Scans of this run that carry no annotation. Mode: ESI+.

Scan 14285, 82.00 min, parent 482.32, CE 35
464.38 = 1.000
184.06 = 0.324
446.17 = 0.025

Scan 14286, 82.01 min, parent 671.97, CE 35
653.37 = 1.000
630.43 = 0.465
613.25 = 0.357
541.37 = 0.300
635.23 = 0.294
655.19 = 0.294
273.27 = 0.273
654.05 = 0.253
567.46 = 0.203
565.48 = 0.196

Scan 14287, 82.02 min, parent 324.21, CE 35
268.13 = 1.000
212.08 = 0.036
306.25 = 0.022

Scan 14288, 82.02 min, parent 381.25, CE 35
363.27 = 1.000
321.30 = 0.042
293.10 = 0.037
308.36 = 0.027
209.13 = 0.024
335.20 = 0.022
364.38 = 0.021
307.31 = 0.020

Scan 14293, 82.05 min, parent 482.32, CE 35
464.40 = 1.000
184.07 = 0.379

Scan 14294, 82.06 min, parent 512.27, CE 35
494.45 = 1.000
476.00 = 0.779
495.22 = 0.541
424.46 = 0.519
477.07 = 0.352
414.41 = 0.345
346.00 = 0.292
308.21 = 0.285
465.43 = 0.267
448.18 = 0.263

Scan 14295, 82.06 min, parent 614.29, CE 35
596.31 = 1.000
579.39 = 0.564
595.45 = 0.500
592.00 = 0.495
499.25 = 0.455
596.96 = 0.455
572.06 = 0.398
526.26 = 0.377
533.17 = 0.373
305.13 = 0.365

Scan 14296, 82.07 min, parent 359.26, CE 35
341.24 = 1.000
344.22 = 0.490
251.33 = 0.111
323.25 = 0.098
265.25 = 0.094
271.07 = 0.081
339.99 = 0.072
349.90 = 0.069
343.14 = 0.065
331.20 = 0.059

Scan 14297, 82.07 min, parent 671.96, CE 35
653.58 = 1.000
597.58 = 0.451
624.32 = 0.312
463.25 = 0.293
513.56 = 0.285
654.79 = 0.256
442.70 = 0.247
640.18 = 0.211
655.40 = 0.206
591.22 = 0.187

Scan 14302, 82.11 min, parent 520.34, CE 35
183.97 = 1.000
502.38 = 0.645

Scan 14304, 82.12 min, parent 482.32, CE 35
464.40 = 1.000
183.97 = 0.433

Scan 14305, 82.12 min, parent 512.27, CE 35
494.21 = 1.000
495.10 = 0.382
366.34 = 0.274
503.37 = 0.248
395.44 = 0.231
475.15 = 0.185
376.99 = 0.173
421.34 = 0.172
262.09 = 0.156
463.25 = 0.153

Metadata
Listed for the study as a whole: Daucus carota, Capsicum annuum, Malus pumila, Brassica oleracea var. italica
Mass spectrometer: LTQ-FT (Thermo Fisher Scientific)
Sample: organism: Citrus sinensis; isolate: KDRI2022_SE62_KP011; tissue: peeled fruit
Data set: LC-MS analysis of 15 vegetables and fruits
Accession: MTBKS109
